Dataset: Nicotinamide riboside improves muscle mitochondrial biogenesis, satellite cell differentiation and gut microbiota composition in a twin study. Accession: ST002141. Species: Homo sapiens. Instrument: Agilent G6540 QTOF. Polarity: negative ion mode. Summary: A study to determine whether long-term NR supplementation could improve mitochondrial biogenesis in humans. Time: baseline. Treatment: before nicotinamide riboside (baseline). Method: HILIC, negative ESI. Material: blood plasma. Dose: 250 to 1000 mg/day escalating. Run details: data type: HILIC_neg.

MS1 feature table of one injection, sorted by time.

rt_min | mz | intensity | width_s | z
0.09 | 605.002 | 1.2e3 | 9 | -
0.12 | 519.001 | 1.2e3 | 8 | -
0.12 | 823.016 | 9.3e2 | 8 | -
0.13 | 508.994 | 1.3e3 | 4 | -
0.13 | 585.003 | 1.2e3 | 8 | -
0.13 | 370.996 | 1.2e3 | 9 | -
0.14 | 643.002 | 9.9e2 | 6 | -
0.14 | 795.008 | 9.4e2 | 21 | -
0.15 | 773.000 | 9.9e2 | 13 | -
0.15 | 767.010 | 9.5e2 | 7 | -
0.16 | 657.001 | 1.2e3 | 20 | -
0.16 | 330.997 | 8.4e2 | 11 | -
0.17 | 660.998 | 1.1e3 | 3 | -
0.17 | 512.993 | 1.0e3 | 4 | -
0.17 | 430.997 | 9.9e2 | 6 | -
0.17 | 881.007 | 8.9e2 | 4 | -
0.18 | 338.991 | 1.2e3 | 7 | -
0.18 | 352.990 | 1.1e3 | 4 | -
0.18 | 246.982 | 1.0e3 | 9 | -
0.19 | 570.997 | 1.2e3 | 13 | -
0.19 | 362.998 | 1.1e3 | 5 | -
0.19 | 492.994 | 1.0e3 | 4 | -
0.19 | 721.005 | 9.7e2 | 14 | -
0.19 | 254.989 | 9.3e2 | 10 | -
0.19 | 638.992 | 8.6e2 | 6 | -
0.20 | 857.002 | 9.1e2 | 4 | -
0.20 | 873.015 | 8.4e2 | 8 | -
0.21 | 360.993 | 1.1e3 | 10 | -
0.21 | 364.991 | 1.0e3 | 7 | -
0.21 | 286.984 | 9.2e2 | 4 | -
0.22 | 642.995 | 9.4e2 | 5 | -
0.23 | 643.006 | 1.2e3 | 13 | -
0.23 | 653.000 | 1.1e3 | 18 | -
0.23 | 292.992 | 9.0e2 | 7 | -
0.23 | 891.006 | 9.0e2 | 4 | -
0.24 | 567.002 | 1.3e3 | 6 | -
0.24 | 751.003 | 9.7e2 | 15 | -
0.24 | 290.996 | 9.6e2 | 12 | -
0.24 | 937.015 | 8.8e2 | 14 | -
0.24 | 238.996 | 8.7e2 | 8 | -
0.24 | 634.994 | 8.7e2 | 10 | -
0.24 | 829.001 | 8.2e2 | 10 | -
0.24 | 841.005 | 8.2e2 | 9 | -
0.25 | 352.996 | 1.1e3 | 5 | -
0.25 | 899.008 | 8.6e2 | 6 | -
0.25 | 777.001 | 8.5e2 | 10 | -
0.26 | 378.996 | 9.9e2 | 5 | -
0.26 | 985.000 | 9.1e2 | 15 | -
0.26 | 666.993 | 9.0e2 | 9 | -
0.27 | 378.992 | 1.1e3 | 4 | -
0.27 | 790.990 | 9.5e2 | 6 | -
0.27 | 258.996 | 8.9e2 | 5 | -
0.27 | 1039.019 | 8.3e2 | 10 | -
0.28 | 675.006 | 1.2e3 | 15 | -
0.29 | 668.997 | 1.1e3 | 6 | -
0.29 | 412.996 | 1.1e3 | 15 | -
0.30 | 446.993 | 1.2e3 | 21 | -
0.30 | 566.997 | 1.2e3 | 9 | -
0.31 | 380.995 | 9.4e2 | 7 | -
0.32 | 320.999 | 9.9e2 | 4 | -
0.32 | 839.004 | 9.4e2 | 8 | -
0.34 | 316.992 | 1.0e3 | 9 | -
0.34 | 811.001 | 8.7e2 | 7 | -
0.35 | 336.990 | 1.3e3 | 14 | -
0.35 | 478.992 | 1.1e3 | 7 | -
0.35 | 715.000 | 1.0e3 | 17 | -
0.35 | 118.993 | 1.0e3 | 18 | -
0.35 | 602.992 | 1.0e3 | 5 | -
0.36 | 518.997 | 1.2e3 | 7 | -
0.36 | 640.992 | 9.0e2 | 7 | -
0.37 | 576.993 | 1.2e3 | 4 | -
0.37 | 618.998 | 1.2e3 | 14 | -
0.37 | 442.992 | 1.0e3 | 4 | -
0.37 | 306.994 | 9.1e2 | 6 | -
0.38 | 605.004 | 1.1e3 | 6 | -
0.39 | 532.997 | 1.3e3 | 15 | -
0.40 | 658.989 | 8.5e2 | 7 | -
0.41 | 360.991 | 9.6e2 | 7 | -
0.42 | 1575.330 | 1.1e3 | 2 | -
0.44 | 833.008 | 1.3e3 | 29 | -
0.44 | 766.998 | 1.3e3 | 21 | -
0.44 | 755.006 | 1.3e3 | 26 | -
0.44 | 328.999 | 1.2e3 | 9 | -
0.44 | 282.998 | 1.1e3 | 11 | -
0.44 | 927.007 | 1.0e3 | 11 | -
0.44 | 1015.016 | 8.3e2 | 28 | -
0.45 | 839.009 | 1.1e3 | 18 | -
0.45 | 794.999 | 1.1e3 | 15 | -
0.45 | 853.006 | 9.6e2 | 24 | -
0.45 | 901.013 | 9.2e2 | 7 | -
0.45 | 266.991 | 8.2e2 | 6 | -
0.46 | 643.000 | 1.3e3 | 21 | -
0.46 | 558.996 | 1.3e3 | 14 | -
0.46 | 715.006 | 1.2e3 | 27 | -
0.46 | 757.011 | 1.2e3 | 15 | -
0.46 | 819.008 | 1.2e3 | 15 | -
0.46 | 739.009 | 1.2e3 | 12 | -
0.46 | 720.998 | 1.2e3 | 10 | -
0.46 | 827.002 | 1.2e3 | 20 | -
0.46 | 765.011 | 1.2e3 | 2 | -
